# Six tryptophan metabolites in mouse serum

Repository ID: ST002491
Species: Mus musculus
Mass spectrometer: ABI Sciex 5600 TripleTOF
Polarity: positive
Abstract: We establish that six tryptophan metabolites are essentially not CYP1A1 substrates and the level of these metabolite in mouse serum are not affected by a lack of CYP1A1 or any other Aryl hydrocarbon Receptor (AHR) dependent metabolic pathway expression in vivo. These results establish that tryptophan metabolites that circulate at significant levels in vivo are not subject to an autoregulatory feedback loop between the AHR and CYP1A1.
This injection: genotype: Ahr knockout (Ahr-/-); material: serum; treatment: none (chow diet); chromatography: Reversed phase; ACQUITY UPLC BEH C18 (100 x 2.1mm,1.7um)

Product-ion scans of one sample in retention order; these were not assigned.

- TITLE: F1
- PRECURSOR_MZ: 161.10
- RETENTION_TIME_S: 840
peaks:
77.0415,30
79.0527,27
91.0568,100
103.0520,8
105.0664,8
117.0678,61
118.0427,16
128.0643,25
133.0608,43
133.0738,9
133.1005,52
143.0890,27
146.0678,54
146.0813,9
146.0916,27
161.1018,90
END

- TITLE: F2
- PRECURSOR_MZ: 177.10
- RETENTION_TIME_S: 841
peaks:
77.0410,4
91.0540,32
94.8992,37
131.0890,10
135.9244,58
149.0243,100
END

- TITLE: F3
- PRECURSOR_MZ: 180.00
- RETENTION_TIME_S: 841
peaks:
108.0813,100
END

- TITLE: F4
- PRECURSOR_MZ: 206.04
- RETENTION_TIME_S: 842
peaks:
73.0280,49
123.0804,100
124.0785,82
147.0628,20
END

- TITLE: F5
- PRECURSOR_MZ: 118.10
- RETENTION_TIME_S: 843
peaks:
58.0645,100
59.0723,35
59.9292,23
61.9277,9
71.9273,4
72.9370,22
76.9330,34
END

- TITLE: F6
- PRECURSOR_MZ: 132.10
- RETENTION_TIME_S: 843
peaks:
61.9252,5
61.9325,8
62.9278,100
71.9282,4
72.9315,9
90.9338,3
102.9542,10
103.9505,7
103.9577,49
END

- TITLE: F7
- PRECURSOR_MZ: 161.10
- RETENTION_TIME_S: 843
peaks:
79.0544,53
91.0530,76
105.0725,68
119.0798,29
133.0640,100
133.1142,92
145.0702,32
146.0839,48
END

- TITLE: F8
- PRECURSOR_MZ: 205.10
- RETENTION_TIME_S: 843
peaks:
67.0524,5
93.0662,4
105.0653,6
117.0690,6
123.0784,100
127.0532,5
129.0699,3
131.0822,8
147.0790,5
149.0230,7
END

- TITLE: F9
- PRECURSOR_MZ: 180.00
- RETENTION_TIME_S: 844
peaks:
91.0496,100
END

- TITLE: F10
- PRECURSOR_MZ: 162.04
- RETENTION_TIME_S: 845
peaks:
70.0623,7
70.0699,7
73.0293,100
73.9529,8
98.9658,6
99.9673,21
116.0719,57
117.0580,3
130.0665,25
146.0918,11
END

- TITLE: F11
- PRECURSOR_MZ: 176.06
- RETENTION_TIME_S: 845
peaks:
160.1069,100
END

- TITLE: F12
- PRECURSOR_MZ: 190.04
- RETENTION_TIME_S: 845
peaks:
148.9755,100
END

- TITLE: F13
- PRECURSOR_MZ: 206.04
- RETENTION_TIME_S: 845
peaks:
73.0285,100
124.0784,43
END

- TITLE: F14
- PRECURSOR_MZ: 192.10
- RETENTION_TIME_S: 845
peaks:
77.0351,64
134.0952,21
190.0763,100
END

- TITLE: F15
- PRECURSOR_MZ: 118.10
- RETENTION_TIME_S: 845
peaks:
57.9376,2
58.0648,100
59.0719,24
59.9284,11
59.9372,5
61.9272,13
71.9277,4
74.0586,4
76.9325,13
98.9630,3
END

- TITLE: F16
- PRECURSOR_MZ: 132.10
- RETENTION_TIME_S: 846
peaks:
62.9274,100
62.9353,16
103.9540,73
END

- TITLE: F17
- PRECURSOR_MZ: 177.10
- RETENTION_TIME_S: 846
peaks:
55.0562,26
55.9363,13
77.0397,23
91.0524,21
91.0618,25
95.0778,25
117.0656,9
135.0835,40
149.0195,100
END

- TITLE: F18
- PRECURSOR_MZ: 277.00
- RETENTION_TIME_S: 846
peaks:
86.0954,12
102.0920,8
124.9991,29
156.9779,18
158.9931,10
170.9934,15
181.0293,21
181.9296,12
184.0686,10
209.9336,19
224.0008,9
239.9932,20
240.0990,100
241.0011,13
241.1055,23
256.0276,39
258.0106,9
269.0035,13
END

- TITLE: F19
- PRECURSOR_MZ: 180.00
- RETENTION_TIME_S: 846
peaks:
57.9328,100
73.0280,50
92.0590,9
131.0843,45
END

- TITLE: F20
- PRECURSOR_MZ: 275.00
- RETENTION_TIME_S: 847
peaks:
55.0524,37
95.0857,41
109.9845,16
124.9998,27
133.1034,17
135.1147,22
169.0958,19
183.1148,15
184.0734,41
193.1282,26
205.9314,40
233.9584,23
236.9976,60
240.1032,100
254.0095,30
255.0053,18
257.2164,24
266.1264,55
END

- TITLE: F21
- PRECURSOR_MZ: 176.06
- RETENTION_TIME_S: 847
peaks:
118.0746,100
END

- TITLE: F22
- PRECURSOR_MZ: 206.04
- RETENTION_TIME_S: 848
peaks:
124.0811,100
END

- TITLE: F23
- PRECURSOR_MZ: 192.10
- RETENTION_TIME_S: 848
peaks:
91.0531,100
END

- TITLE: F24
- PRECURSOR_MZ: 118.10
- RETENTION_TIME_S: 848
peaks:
55.9355,4
58.0654,100
58.8916,4
59.0718,27
59.9299,22
61.9276,10
76.9334,17
98.9643,6
END

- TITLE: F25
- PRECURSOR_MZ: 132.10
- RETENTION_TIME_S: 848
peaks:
62.9286,100
63.9268,2
90.9063,6
103.9519,51
103.9569,9
103.9615,12
END

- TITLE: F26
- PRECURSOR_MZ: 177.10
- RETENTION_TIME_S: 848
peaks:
59.0520,15
65.0393,20
94.8993,61
115.0527,14
121.0322,62
131.0831,22
135.9247,66
135.9393,15
149.0232,100
END

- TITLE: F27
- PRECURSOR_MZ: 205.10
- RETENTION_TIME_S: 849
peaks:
67.0515,10
79.0547,4
91.0551,4
95.0823,7
123.0806,100
END

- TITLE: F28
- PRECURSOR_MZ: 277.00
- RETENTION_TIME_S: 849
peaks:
57.0689,10
124.9998,10
131.0843,6
156.9789,8
159.0780,4
159.1150,7
173.0155,5
179.1071,22
181.0280,5
184.0715,4
217.1600,5
219.1341,5
235.1688,100
239.9931,10
240.1004,24
241.0002,4
256.0237,11
269.0029,6
END

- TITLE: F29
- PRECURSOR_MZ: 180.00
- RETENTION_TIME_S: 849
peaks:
73.0251,100
END

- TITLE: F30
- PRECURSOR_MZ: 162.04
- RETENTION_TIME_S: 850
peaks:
70.0620,4
72.0475,22
73.0276,99
92.0564,6
98.9568,16
104.0567,5
116.0708,100
117.0688,24
118.0705,11
122.0682,47
128.0574,11
129.0633,38
132.0851,11
133.0627,19
134.1063,21
146.0666,23
147.0756,35
147.0968,8
END

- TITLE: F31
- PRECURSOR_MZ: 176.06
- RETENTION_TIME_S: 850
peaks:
131.0659,60
160.1093,100
END

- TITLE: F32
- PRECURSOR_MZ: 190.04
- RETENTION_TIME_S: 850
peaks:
190.1534,100
END

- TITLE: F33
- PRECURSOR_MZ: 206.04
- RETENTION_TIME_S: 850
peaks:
73.0345,44
78.0411,18
123.0770,100
124.0803,48
END

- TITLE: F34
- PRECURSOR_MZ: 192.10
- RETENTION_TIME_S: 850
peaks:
91.0576,19
105.9481,100
119.0527,21
END

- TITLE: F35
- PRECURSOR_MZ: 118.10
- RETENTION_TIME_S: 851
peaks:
55.9348,2
57.8915,3
57.9339,5
58.0645,100
58.8951,4
59.0712,47
59.9302,18
71.9261,7
76.9315,15
89.9365,6
END

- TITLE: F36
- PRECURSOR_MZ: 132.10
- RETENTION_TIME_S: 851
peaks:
61.9268,3
62.9274,100
91.0576,10
102.9569,11
103.9524,49
117.0607,15
END

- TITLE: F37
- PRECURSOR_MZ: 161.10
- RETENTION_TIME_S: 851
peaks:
77.0370,63
91.0512,56
93.0704,26
103.0552,33
105.0679,100
115.0517,49
117.0681,23
121.0633,82
127.0527,88
128.0636,63
129.0641,10
131.0467,96
131.0803,34
133.0609,24
133.1007,73
145.0638,49
146.0701,100
146.0839,48
END

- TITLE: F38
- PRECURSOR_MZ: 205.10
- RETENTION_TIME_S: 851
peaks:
55.0170,2
77.0418,4
91.0573,8
93.0715,11
105.0672,6
115.0546,5
117.0688,3
119.0833,6
123.0791,100
131.0828,5
133.0974,3
141.0720,3
145.0962,11
159.1120,6
169.0975,3
187.1111,10
187.1460,4
205.0980,11
END

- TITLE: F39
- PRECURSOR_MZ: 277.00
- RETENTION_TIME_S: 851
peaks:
57.0692,7
124.9979,4
131.0849,3
159.0792,4
159.1158,6
179.1053,21
183.1148,2
201.1231,4
217.1571,2
219.1425,4
221.1405,2
235.1680,100
256.0194,4
259.1733,3
END

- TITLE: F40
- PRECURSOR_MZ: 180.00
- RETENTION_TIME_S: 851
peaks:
57.9323,13
59.9260,41
77.0350,31
79.0526,78
91.0528,33
92.0591,67
98.9617,52
106.0644,72
116.0599,75
117.0711,19
131.0836,100
END

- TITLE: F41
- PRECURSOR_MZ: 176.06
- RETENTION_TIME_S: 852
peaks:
91.0515,100
92.0645,40
118.0706,68
120.0845,46
130.0780,72
160.1071,27
END

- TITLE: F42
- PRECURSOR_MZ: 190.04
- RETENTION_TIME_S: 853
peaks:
103.9624,100
END

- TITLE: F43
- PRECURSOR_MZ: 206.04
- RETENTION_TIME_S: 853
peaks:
80.0554,10
123.0764,19
124.0830,100
END

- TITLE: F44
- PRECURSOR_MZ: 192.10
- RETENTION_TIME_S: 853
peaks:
53.9765,10
56.9655,100
77.0362,97
78.0387,12
79.0507,80
80.9978,87
82.0716,50
91.0531,92
94.0704,27
95.0119,27
105.0019,35
105.0717,42
110.9755,58
115.0479,30
131.0174,32
131.0780,47
132.0827,63
157.0259,69
END

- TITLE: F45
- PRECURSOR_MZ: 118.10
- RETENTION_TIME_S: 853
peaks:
55.9348,3
57.9345,4
58.0645,100
59.0722,29
59.0809,7
59.9300,20
61.9245,16
72.9341,7
76.9319,24
116.0615,14
END

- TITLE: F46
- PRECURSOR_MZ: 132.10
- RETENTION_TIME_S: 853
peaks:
61.9255,15
62.9277,100
90.9028,5
91.0545,21
102.9508,15
103.9504,24
END

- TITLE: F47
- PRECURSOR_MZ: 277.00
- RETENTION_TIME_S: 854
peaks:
57.0725,24
81.0674,7
83.0451,18
91.0536,5
121.1037,16
122.9711,11
136.8928,17
147.0820,9
184.9880,26
209.9306,24
213.1752,21
235.1669,100
256.0217,39
269.0031,8
END

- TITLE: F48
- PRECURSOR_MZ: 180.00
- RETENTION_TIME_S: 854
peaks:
77.0406,17
97.9351,56
100.9572,57
108.0808,99
173.1221,100
END

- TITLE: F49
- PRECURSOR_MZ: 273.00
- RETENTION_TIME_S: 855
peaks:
57.9334,51
67.0529,18
81.0670,40
91.0536,63
95.0896,65
107.0903,46
156.1092,55
227.1773,100
254.8689,71
END

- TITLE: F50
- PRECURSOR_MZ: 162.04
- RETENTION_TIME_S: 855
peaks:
73.0284,100
98.9599,23
99.9707,14
116.0696,30
144.0709,9
146.0945,38
END

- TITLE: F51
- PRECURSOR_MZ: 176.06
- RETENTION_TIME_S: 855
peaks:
93.9012,100
END

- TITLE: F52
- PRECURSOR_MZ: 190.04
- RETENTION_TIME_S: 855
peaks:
105.0707,67
131.8935,100
148.8927,27
END

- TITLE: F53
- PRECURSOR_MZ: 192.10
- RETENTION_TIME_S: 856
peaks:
55.0541,26
64.9730,14
78.0385,31
131.0842,100
145.0366,84
179.0328,23
END

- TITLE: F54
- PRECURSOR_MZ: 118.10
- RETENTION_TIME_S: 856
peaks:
58.0649,100
59.0728,41
59.9290,15
61.9278,16
72.9366,23
76.9325,18
98.9580,8
END

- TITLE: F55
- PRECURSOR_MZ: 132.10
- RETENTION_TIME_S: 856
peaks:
62.9289,100
90.9020,13
103.9524,7
END

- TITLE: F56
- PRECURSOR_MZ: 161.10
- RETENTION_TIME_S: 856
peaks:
91.0567,44
105.0711,63
115.0555,41
117.0693,33
119.0881,100
133.0597,53
146.0818,92
END

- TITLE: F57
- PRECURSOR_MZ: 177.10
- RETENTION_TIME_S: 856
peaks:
55.0531,15
59.9314,15
65.0373,8
67.0603,24
77.0398,4
79.0531,22
91.0547,64
93.0683,53
94.8982,10
95.0843,36
107.0799,5
121.0235,16
121.0367,11
121.1005,46
135.1179,11
135.9186,23
149.0152,18
149.0240,100
END

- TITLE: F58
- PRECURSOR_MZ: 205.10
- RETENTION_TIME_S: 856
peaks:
57.0684,5
65.0391,23
77.0435,4
79.0600,6
81.0663,5
91.0568,9
93.0693,4
105.0780,4
107.0813,4
115.0502,5
121.0280,12
121.0662,6
123.0789,100
123.1191,5
133.0998,10
145.1029,7
149.0235,84
157.1007,7
END

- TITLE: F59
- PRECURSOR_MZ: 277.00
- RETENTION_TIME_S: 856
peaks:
57.0699,27
104.1043,21
138.9098,15
178.9715,18
181.9274,31
184.0737,24
209.9338,64
215.9410,19
223.9987,42
235.1658,16
239.9897,70
240.0993,35
252.0025,18
254.9554,23
256.0227,100
258.0019,18
269.0006,38
269.0168,18
END

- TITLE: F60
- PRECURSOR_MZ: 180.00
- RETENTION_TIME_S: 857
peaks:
91.0567,31
108.0799,100
END

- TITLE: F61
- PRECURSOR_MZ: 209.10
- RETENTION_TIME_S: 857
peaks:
55.0557,6
57.0684,12
65.0390,19
77.0404,28
79.0568,14
91.0554,8
93.0720,8
109.1043,17
123.0791,49
135.0728,28
137.0568,9
152.0808,100
END

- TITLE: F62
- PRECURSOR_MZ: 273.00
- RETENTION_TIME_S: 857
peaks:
55.0531,100
END

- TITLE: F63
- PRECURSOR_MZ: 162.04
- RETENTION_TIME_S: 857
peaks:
57.9338,18
70.0643,5
73.0271,100
98.9581,12
116.0706,65
134.0740,13
END

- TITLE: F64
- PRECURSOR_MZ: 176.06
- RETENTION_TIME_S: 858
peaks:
161.0970,100
END

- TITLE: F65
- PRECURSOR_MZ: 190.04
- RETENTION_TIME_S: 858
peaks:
190.1608,100
END

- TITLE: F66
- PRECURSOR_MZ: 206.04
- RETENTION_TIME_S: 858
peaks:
150.0223,100
END

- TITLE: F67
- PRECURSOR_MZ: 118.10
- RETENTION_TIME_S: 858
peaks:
55.9351,2
56.0494,3
58.0653,100
59.0731,30
59.0838,5
59.9277,5
72.9366,3
118.0975,19
END

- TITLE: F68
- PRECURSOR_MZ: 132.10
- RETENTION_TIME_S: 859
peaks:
62.9294,100
62.9388,26
63.9261,18
103.9561,37
END

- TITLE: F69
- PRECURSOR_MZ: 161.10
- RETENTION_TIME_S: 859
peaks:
77.0380,26
91.0572,100
END

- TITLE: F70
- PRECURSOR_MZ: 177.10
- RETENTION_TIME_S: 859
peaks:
149.0266,100
END

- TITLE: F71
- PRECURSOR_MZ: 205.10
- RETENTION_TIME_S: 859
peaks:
121.0287,19
123.0828,32
149.0220,100
149.0307,21
END

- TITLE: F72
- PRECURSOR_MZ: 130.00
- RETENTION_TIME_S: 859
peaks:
59.9298,100
END

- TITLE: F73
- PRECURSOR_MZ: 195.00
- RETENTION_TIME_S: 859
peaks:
65.0437,17
77.0377,100
95.0502,88
121.0223,15
121.0304,81
149.0573,42
END

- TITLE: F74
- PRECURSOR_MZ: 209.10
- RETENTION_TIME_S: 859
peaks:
109.0624,63
137.0578,95
152.0837,100
END
